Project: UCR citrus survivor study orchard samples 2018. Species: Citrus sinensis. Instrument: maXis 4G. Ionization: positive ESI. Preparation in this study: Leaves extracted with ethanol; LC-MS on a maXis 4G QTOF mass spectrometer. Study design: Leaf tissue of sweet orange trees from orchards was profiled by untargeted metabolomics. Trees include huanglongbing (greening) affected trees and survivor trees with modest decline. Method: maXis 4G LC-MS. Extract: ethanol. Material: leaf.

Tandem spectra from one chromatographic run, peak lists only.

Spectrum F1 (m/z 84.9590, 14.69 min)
moderate, 5-25% at m/z 82.7781.
intense, 25-100% at m/z 84.9600.

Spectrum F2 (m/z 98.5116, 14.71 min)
faint, 0-5% at m/z 79.9958, 84.9951, 86.9460, 86.9835, 88.0229, 89.0085, 95.0286.
moderate, 5-25% at m/z 77.9983, 82.9953, 88.0040, 97.0076.
intense, 25-100% at m/z 87.0042, 96.0085.

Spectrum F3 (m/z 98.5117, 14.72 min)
faint, 0-5% at m/z 82.9973, 83.9940, 86.0074, 86.9722, 87.0882, 89.0025, 90.9404, 95.0089, 96.9917.
moderate, 5-25% at m/z 88.0035, 97.0094.
intense, 25-100% at m/z 77.9980, 87.0037, 96.0085.

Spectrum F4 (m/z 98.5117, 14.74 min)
faint, 0-5% at m/z 84.9476, 86.0051, 86.9756, 88.9529, 92.0967, 93.0029, 95.0114.
moderate, 5-25% at m/z 77.9979, 82.9968, 88.0041, 97.0098.
intense, 25-100% at m/z 87.0036, 96.0084.

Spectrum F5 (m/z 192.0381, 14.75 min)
intense, 25-100% at m/z 128.9490, 131.9737, 133.0224, 143.0258, 149.9536, 154.9620, 159.0376, 160.0152, 164.9855, 168.0381, 170.0378, 170.9768, 172.0282, 187.0511.

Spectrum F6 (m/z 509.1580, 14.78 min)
faint, 0-5% at m/z 259.0930, 272.0733, 283.0870, 287.0797, 290.0798, 410.1107.
moderate, 5-25% at m/z 252.0748, 269.0810, 282.0802, 299.0905, 386.1051, 401.1190.
intense, 25-100% at m/z 251.0685, 281.0793.

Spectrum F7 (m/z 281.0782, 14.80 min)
faint, 0-5% at m/z 84.9580, 116.9623, 156.8963, 174.8983, 185.0575, 195.0519, 216.0312, 229.0829, 241.8812, 259.8912, 270.0898.
moderate, 5-25% at m/z 213.0540, 258.0832.
intense, 25-100% at m/z 281.0798.

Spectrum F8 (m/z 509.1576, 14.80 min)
faint, 0-5% at m/z 252.0702, 259.0968, 265.0818, 267.0981, 272.0724, 285.0453, 300.0446, 300.0882, 395.1169.
moderate, 5-25% at m/z 269.0778, 282.0824, 299.0930.
intense, 25-100% at m/z 251.0674, 281.0786.

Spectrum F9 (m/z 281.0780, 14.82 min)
faint, 0-5% at m/z 269.0993.
moderate, 5-25% at m/z 119.0874, 169.0662, 174.9022, 190.8729, 198.0205, 200.8629, 216.0252, 229.0878, 241.8864, 250.0957, 258.0830, 265.0338.
intense, 25-100% at m/z 281.0791.

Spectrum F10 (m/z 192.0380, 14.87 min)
intense, 25-100% at m/z 128.9512, 129.0646, 131.0510, 135.0454, 146.9664, 149.9394, 159.0485, 160.0130, 164.9817, 181.0256, 183.0312, 185.0550, 189.0491, 192.0412.

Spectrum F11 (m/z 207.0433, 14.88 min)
moderate, 5-25% at m/z 126.9530, 129.9585, 162.0095, 189.0572, 200.0523, 205.0434, 205.1878.
intense, 25-100% at m/z 84.9600, 125.9857, 143.9942, 170.0669, 175.0207, 196.0312, 207.0427.

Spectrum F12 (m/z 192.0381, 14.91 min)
intense, 25-100% at m/z 97.9668, 128.9495, 146.9641, 152.9704, 160.0168, 164.9831, 169.0173, 172.0251, 181.0347, 182.0615, 185.0583, 186.0658, 190.0458, 192.0342.

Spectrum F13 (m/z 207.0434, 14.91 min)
intense, 25-100% at m/z 84.9594, 125.9880, 128.0536, 128.9476, 129.9565, 134.9627, 143.9960, 168.0090, 174.0242, 177.0114, 195.1210, 200.0475, 205.0477, 207.0462.

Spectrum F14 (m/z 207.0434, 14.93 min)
intense, 25-100% at m/z 84.9587, 116.9773, 118.9673, 125.9854, 128.9463, 132.9598, 143.9983, 166.9994, 173.9791, 185.0616, 187.9980, 189.0555, 200.0454, 207.0413.

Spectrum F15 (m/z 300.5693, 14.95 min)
moderate, 5-25% at m/z 185.0572, 214.0587, 228.0762, 243.0631, 259.0952, 266.0555, 275.0598, 281.0729, 285.0496, 288.0725.
intense, 25-100% at m/z 175.0388, 213.0544, 229.0857, 231.1029.

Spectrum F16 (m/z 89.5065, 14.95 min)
faint, 0-5% at m/z 79.9425, 82.9946, 84.9903.
moderate, 5-25% at m/z 79.0014, 81.9373, 86.0056.
intense, 25-100% at m/z 77.9989, 87.0039.

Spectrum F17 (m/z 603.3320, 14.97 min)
moderate, 5-25% at m/z 81.0308, 125.0568, 213.0555, 228.0777, 229.0827, 243.0663, 243.1701, 281.0806, 350.1451, 386.1088, 491.1435.
intense, 25-100% at m/z 345.2399, 346.2453, 349.1419.

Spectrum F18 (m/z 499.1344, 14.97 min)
moderate, 5-25% at m/z 213.0547, 230.0887, 243.1006, 268.1003, 269.2106, 286.0128, 379.0972, 395.0953, 499.1383.
intense, 25-100% at m/z 229.0858, 243.0667, 259.0976, 385.0904, 394.0929.

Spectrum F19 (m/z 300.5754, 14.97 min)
moderate, 5-25% at m/z 185.0585, 214.0562, 232.1059, 261.0442, 266.0572, 275.0591, 281.0731, 286.0121, 290.0819.
intense, 25-100% at m/z 175.0380, 213.0539, 231.1016, 243.0659, 289.0619.

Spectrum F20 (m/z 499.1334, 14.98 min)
moderate, 5-25% at m/z 213.0566, 230.0898, 243.0645, 243.0992, 258.0912, 267.0976, 268.1051, 386.0965, 395.0969, 499.1295.
intense, 25-100% at m/z 229.0853, 259.0976, 385.0916, 394.0951.

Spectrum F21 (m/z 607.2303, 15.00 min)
faint, 0-5% at m/z 213.0557, 229.0845, 243.0678, 243.1699, 244.1727, 351.1505, 395.1161.
moderate, 5-25% at m/z 281.0789, 345.2397, 346.2455, 350.1441, 386.1079, 491.1432.
intense, 25-100% at m/z 349.1414.

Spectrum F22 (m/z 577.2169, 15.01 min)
faint, 0-5% at m/z 126.0606, 243.0634, 243.1774, 244.1745, 251.0667, 347.2468, 351.1470, 364.0240, 369.0022.
moderate, 5-25% at m/z 213.0532, 345.2370, 346.2430.
intense, 25-100% at m/z 349.1409, 350.1436.

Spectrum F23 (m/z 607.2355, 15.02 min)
faint, 0-5% at m/z 229.0861, 243.0662, 243.1743, 244.1752, 259.0942, 351.1522, 491.1397.
moderate, 5-25% at m/z 213.0534, 281.0771, 345.2424, 346.2444, 350.1457, 386.1096.
intense, 25-100% at m/z 349.1418.

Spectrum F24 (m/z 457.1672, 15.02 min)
faint, 0-5% at m/z 131.0485, 169.0652, 183.0820, 189.0545, 211.0775, 243.0706, 433.0938.
moderate, 5-25% at m/z 159.0443, 175.0394, 187.0388, 213.0562, 214.0617, 230.0906.
intense, 25-100% at m/z 229.0867.

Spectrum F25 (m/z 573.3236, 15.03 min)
faint, 0-5% at m/z 81.0321, 183.0997, 228.0804, 229.0826, 244.1766, 346.0229, 364.0180.
moderate, 5-25% at m/z 125.0556, 213.0523, 243.1734, 350.1430.
intense, 25-100% at m/z 345.2406, 346.2454, 349.1412.
